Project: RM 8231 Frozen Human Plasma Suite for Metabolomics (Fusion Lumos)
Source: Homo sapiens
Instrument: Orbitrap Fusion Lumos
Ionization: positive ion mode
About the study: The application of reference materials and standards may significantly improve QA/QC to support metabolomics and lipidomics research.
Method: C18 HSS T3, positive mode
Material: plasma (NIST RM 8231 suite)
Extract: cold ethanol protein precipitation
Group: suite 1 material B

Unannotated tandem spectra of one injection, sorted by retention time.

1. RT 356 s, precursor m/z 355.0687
# m/e	RelativeIntensity
57.069	0.048
67.053	0.049
72.080	0.109
73.046	0.750
74.046	0.108
74.050	0.062
90.091	0.038
91.057	1.000
92.056	0.157
107.966	0.091
111.030	0.034
130.146	0.039
269.978	0.130
285.009	0.253
286.009	0.662
311.293	0.046

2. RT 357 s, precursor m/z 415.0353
# m/e	RelativeIntensity
61.010	0.043
62.989	0.023
73.046	0.676
91.056	1.000
105.072	0.025
107.965	0.032
139.012	0.057
167.054	0.020
218.968	0.330
313.204	0.113
326.965	0.067
331.214	0.065
344.926	0.027
344.975	0.982
345.023	0.023
399.004	0.032
415.035	0.191

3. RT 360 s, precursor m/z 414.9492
# m/e	RelativeIntensity
73.046	0.502
75.026	0.020
79.020	0.020
91.056	1.000
105.072	0.035
139.012	0.074
167.055	0.029
218.968	0.434
313.203	0.065
326.967	0.047
331.213	0.078
344.975	0.898
345.023	0.027

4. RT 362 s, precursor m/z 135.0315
# m/e	RelativeIntensity
56.964	0.387
70.980	0.039
79.054	0.022
84.959	1.000
88.990	0.039
102.969	0.126
107.000	0.041

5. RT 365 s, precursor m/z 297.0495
# m/e	RelativeIntensity
56.964	0.041
84.959	0.274
102.969	0.050
120.980	0.021
237.029	0.037
255.039	0.135
273.049	1.000
283.033	0.184
287.065	0.130
297.046	0.048

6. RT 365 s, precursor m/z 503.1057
# m/e	RelativeIntensity
73.046	0.269
91.057	0.281
149.044	0.330
167.055	0.638
221.084	0.036
225.042	0.028
239.094	0.165
281.049	0.120
283.029	0.056
299.060	1.000
326.962	0.025
344.974	0.272
359.026	0.136
415.034	0.151

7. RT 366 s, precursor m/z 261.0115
# m/e	RelativeIntensity
56.964	0.041
57.070	0.021
67.054	0.034
79.054	0.030
80.947	1.000
81.069	0.027
84.959	0.027
93.069	0.020
105.069	0.020
107.085	0.026
149.022	0.165
149.034	0.028
219.016	0.028
229.001	0.064
243.211	0.021
247.011	0.020

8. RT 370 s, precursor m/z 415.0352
# m/e	RelativeIntensity
61.010	0.041
73.046	0.690
80.947	0.023
91.056	0.961
107.966	0.040
313.204	0.117
326.965	0.074
331.213	0.061
344.924	0.029
344.975	1.000
415.034	0.247

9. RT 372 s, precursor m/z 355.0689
# m/e	RelativeIntensity
57.070	0.047
61.010	0.035
72.080	0.091
73.046	0.713
74.046	0.112
74.050	0.064
91.057	1.000
92.056	0.144
107.966	0.072
268.978	0.052
269.978	0.115
285.008	0.218
286.009	0.619
311.292	0.047

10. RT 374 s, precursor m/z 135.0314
# m/e	RelativeIntensity
56.964	0.377
70.980	0.046
79.054	0.021
84.959	1.000
88.990	0.039
102.969	0.127
107.000	0.041

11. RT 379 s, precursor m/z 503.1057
# m/e	RelativeIntensity
73.046	0.257
91.057	0.285
149.044	0.310
167.055	0.625
221.084	0.033
239.094	0.157
281.051	0.116
283.029	0.071
299.060	1.000
326.966	0.025
344.974	0.298
359.027	0.118
415.034	0.152

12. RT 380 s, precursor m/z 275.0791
# m/e	RelativeIntensity
56.964	1.000
65.970	0.027
74.975	0.056
83.980	0.052
84.959	0.069
92.985	0.075
105.068	0.023
125.001	0.052
129.021	0.151
134.006	0.260
139.006	0.037
143.011	0.289
147.032	0.279
150.178	0.021
152.017	0.026
157.016	0.137
165.042	0.070
175.027	0.363
184.032	0.275
193.037	0.461
201.078	0.041
211.048	0.089
215.006	0.032
233.018	0.025
247.083	0.043
260.933	0.022

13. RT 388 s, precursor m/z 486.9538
# m/e	RelativeIntensity
96.956	0.135
132.044	0.038
218.008	0.037
227.993	1.000
230.009	0.066
246.004	0.585
291.955	0.120
309.966	0.162
331.033	0.024
333.052	0.042
359.031	0.165
388.435	0.020
422.994	0.023
457.549	0.021

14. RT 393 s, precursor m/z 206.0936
# m/e	RelativeIntensity
74.023	0.028
116.057	0.036
118.064	0.191
118.073	0.029
119.068	0.441
131.068	0.042
132.080	0.035
133.083	0.136
143.068	0.070
144.076	0.096
145.083	0.277
146.059	0.275
147.062	1.000
160.094	0.109
171.062	0.121
189.073	0.523

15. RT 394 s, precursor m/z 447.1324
# m/e	RelativeIntensity
56.964	0.043
91.057	0.025
174.022	0.077
175.025	0.039
188.037	0.023
192.032	0.070
193.036	0.034
206.048	0.027
215.048	0.059
216.051	0.041
217.064	0.276
218.067	0.234
235.074	0.109
236.077	0.093
243.043	0.115
244.046	0.106
261.053	1.000
262.056	0.941
279.064	0.314
280.067	0.313
316.059	0.035
317.062	0.048
387.119	0.031
403.114	0.109
431.109	0.082

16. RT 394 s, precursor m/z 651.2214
# m/e	RelativeIntensity
91.057	0.023
146.059	0.028
188.070	0.128
192.032	0.035
205.096	0.031
217.064	0.115
235.074	0.100
243.045	0.068
261.021	0.024
261.053	1.000
275.069	0.036
279.064	0.648
316.059	0.117
402.111	0.125
430.104	0.139
447.061	0.023
447.132	0.463
448.115	0.021

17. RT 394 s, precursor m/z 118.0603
# m/e	RelativeIntensity
65.038	0.040
91.053	0.889
118.064	1.000

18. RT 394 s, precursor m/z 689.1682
# m/e	RelativeIntensity
55.897	0.032
187.954	0.032
215.949	0.044
233.959	0.027
244.974	0.182
249.060	0.024
260.971	0.024
262.985	0.111
282.004	0.024
283.011	0.025
299.002	0.038
317.011	0.237
319.023	0.024
335.021	0.134
345.005	0.049
356.023	0.070
363.017	0.040
365.027	0.042
372.017	0.080
373.023	0.038
373.978	0.030
374.032	0.640
390.027	0.122
392.043	0.492
410.051	0.039
430.047	0.041
458.066	0.054
485.082	0.118
486.085	0.024
502.083	0.036
503.090	1.000
521.099	0.031
559.101	0.086
587.123	0.073
587.626	0.031
689.168	0.431

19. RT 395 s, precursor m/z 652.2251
# m/e	RelativeIntensity
51.024	0.055
51.039	0.054
77.870	0.068
91.056	0.094
164.815	0.060
188.069	0.284
217.065	0.139
218.066	0.074
243.043	0.118
244.048	0.062
249.060	0.080
261.053	1.000
262.057	0.530
279.063	0.356
280.067	0.154
316.060	0.060
403.116	0.087
406.412	0.062
431.106	0.074
447.131	0.181
448.135	0.329
494.051	0.074

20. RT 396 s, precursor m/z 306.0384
# m/e	RelativeIntensity
56.964	0.127
60.899	0.020
81.069	0.021
84.016	0.023
94.073	0.025
101.949	0.264
102.853	0.025
119.959	0.101
132.080	0.240
137.970	0.067
147.117	0.029
174.021	0.227
188.037	0.079
192.032	0.213
206.047	0.078
215.048	0.180
217.063	0.467
233.058	0.084
235.074	0.199
237.860	0.022
243.043	0.077
261.018	0.078
261.053	1.000
261.085	0.028
275.068	0.025
279.029	0.053
279.064	0.316

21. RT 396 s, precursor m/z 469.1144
# m/e	RelativeIntensity
52.952	0.012
113.103	0.016
171.124	0.015
228.002	0.025
261.054	0.015
263.014	0.013
283.036	0.470
299.963	0.014
301.046	0.087
338.039	0.028
339.049	0.428
340.056	0.043
357.060	0.058
358.056	0.015
376.066	0.017
397.448	0.015
451.104	0.017
469.114	1.000

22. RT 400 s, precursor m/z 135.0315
# m/e	RelativeIntensity
56.964	0.401
70.980	0.056
79.053	0.022
84.959	1.000
88.990	0.046
102.969	0.122
107.000	0.044

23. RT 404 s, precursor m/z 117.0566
# m/e	RelativeIntensity
56.964	0.947
84.959	1.000
89.038	0.046
90.046	0.105
91.053	0.036
102.969	0.109
115.053	0.045
117.056	0.248

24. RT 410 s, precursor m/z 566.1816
# m/e	RelativeIntensity
107.966	0.063
148.050	0.095
176.081	0.843
178.157	0.050
227.028	0.069
388.151	0.065
390.150	1.000
446.065	0.049
493.662	0.055
566.182	0.252

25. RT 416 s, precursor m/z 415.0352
# m/e	RelativeIntensity
61.010	0.036
73.046	0.690
80.947	0.022
91.056	1.000
107.966	0.046
167.054	0.023
313.203	0.112
326.965	0.072
331.214	0.056
344.926	0.026
344.975	0.950
415.035	0.262

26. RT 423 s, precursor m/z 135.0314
# m/e	RelativeIntensity
56.964	0.410
70.980	0.068
79.054	0.022
84.959	1.000
88.990	0.052
102.969	0.120
107.000	0.050

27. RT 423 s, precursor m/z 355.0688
# m/e	RelativeIntensity
51.894	0.032
57.069	0.044
61.010	0.036
72.080	0.153
73.046	0.798
74.046	0.115
74.050	0.074
91.057	1.000
92.056	0.163
107.966	0.102
231.013	0.033
267.998	0.048
268.977	0.077
269.979	0.133
285.009	0.243
286.009	0.713
304.021	0.049
311.291	0.054
313.723	0.044
342.239	0.045

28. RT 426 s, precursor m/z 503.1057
# m/e	RelativeIntensity
73.046	0.398
80.947	0.038
81.991	0.037
91.057	0.438
92.056	0.041
107.966	0.239
149.044	0.361
150.044	0.119
167.054	0.843
168.055	0.287
222.085	0.057
239.094	0.182
240.094	0.124
281.050	0.124
282.050	0.087
284.031	0.067
299.060	0.830
300.061	1.000
303.820	0.038
344.975	0.206
345.975	0.378
359.025	0.089
360.028	0.178
388.386	0.040
415.036	0.041
416.036	0.209

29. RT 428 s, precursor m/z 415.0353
# m/e	RelativeIntensity
61.010	0.029
73.046	0.658
75.025	0.020
80.947	0.035
91.056	0.989
107.966	0.065
197.053	0.020
295.195	0.021
313.203	0.124
326.965	0.073
331.213	0.052
344.926	0.025
344.975	1.000
415.035	0.208

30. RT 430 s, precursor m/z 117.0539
# m/e	RelativeIntensity
56.964	0.908
84.959	1.000
102.969	0.107

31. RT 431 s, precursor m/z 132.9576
# m/e	RelativeIntensity
56.942	0.069
58.997	0.026
68.982	0.468
72.937	0.040
73.013	0.021
77.008	0.024
86.096	0.040
86.992	0.794
90.947	0.026
91.023	0.051
91.053	0.036
101.008	0.037
104.907	0.107
105.002	1.000
105.069	0.080
109.034	0.021
119.018	0.174
123.013	0.154

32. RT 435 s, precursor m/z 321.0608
# m/e	RelativeIntensity
51.931	0.046
56.964	0.433
79.977	0.053
96.957	0.062
98.983	0.163
107.085	0.057
165.018	0.058
183.029	0.209
227.019	0.092
239.065	0.055
239.092	0.250
251.092	0.811
265.274	0.058
269.102	1.000
306.913	0.053

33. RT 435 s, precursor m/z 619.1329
# m/e	RelativeIntensity
50.051	0.057
61.017	0.064
175.033	0.375
239.092	0.108
251.092	0.388
269.102	0.349
351.040	0.069
353.129	0.324
371.139	0.271
373.050	0.085
375.114	0.070
377.016	0.065
381.055	0.071
391.061	0.085
395.029	0.773
397.121	0.118
401.093	0.214
409.082	0.101
413.037	0.310
415.130	0.313
419.101	0.325
437.112	1.000
461.188	0.103
479.053	0.112
489.075	0.127
492.097	0.114
505.175	0.206
507.080	0.578
525.083	0.236
531.153	0.225
549.164	0.827
575.143	0.144
619.133	0.880

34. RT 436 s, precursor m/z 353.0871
# m/e	RelativeIntensity
56.964	0.075
72.080	0.039
96.957	0.023
97.100	0.021
165.019	0.055
183.030	0.083
209.008	0.026
227.018	0.072
229.035	0.021
233.082	0.036
239.092	0.202
251.092	0.920
251.122	0.042
252.853	0.023
269.102	1.000
285.068	0.027
295.082	0.062
321.059	0.043
321.208	0.178
339.071	0.253
339.219	0.369

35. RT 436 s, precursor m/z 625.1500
# m/e	RelativeIntensity
175.033	1.000
403.136	0.101
473.105	0.571
473.183	0.022
625.145	0.027

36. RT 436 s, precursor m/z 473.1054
# m/e	RelativeIntensity
124.043	0.023
155.874	0.022
175.033	1.000
176.037	0.436
251.094	0.025
252.096	0.025
353.781	0.025
404.141	0.082
444.493	0.023
450.497	0.025

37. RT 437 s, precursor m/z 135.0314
# m/e	RelativeIntensity
56.964	0.393
70.980	0.075
79.054	0.021
84.959	1.000
88.990	0.054
102.969	0.121
107.000	0.052
120.980	0.021

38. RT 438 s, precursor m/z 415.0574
# m/e	RelativeIntensity
61.010	0.030
73.046	0.738
79.020	0.026
91.056	0.969
226.989	0.031
231.055	0.023
245.000	0.048
270.978	0.029
288.990	0.063
295.052	0.034
295.193	0.027
307.001	0.049
313.062	0.138
313.203	0.104
326.964	0.068
331.072	0.067
331.214	0.047
344.925	0.023
344.975	1.000
345.023	0.023
362.984	0.023
375.062	0.043
378.966	0.020
399.006	0.023
401.041	0.049

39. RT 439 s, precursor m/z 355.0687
# m/e	RelativeIntensity
57.070	0.039
61.010	0.032
71.085	0.032
72.080	0.128
73.046	0.677
74.046	0.099
74.050	0.084
81.069	0.037
90.091	0.032
91.057	1.000
92.056	0.169
104.115	0.030
118.006	0.038
184.138	0.032
267.999	0.049
269.978	0.146
285.009	0.192
286.009	0.730
293.281	0.033
311.295	0.074
344.113	0.032
352.084	0.033

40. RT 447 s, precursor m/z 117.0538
# m/e	RelativeIntensity
56.964	0.934
84.959	1.000
102.969	0.113
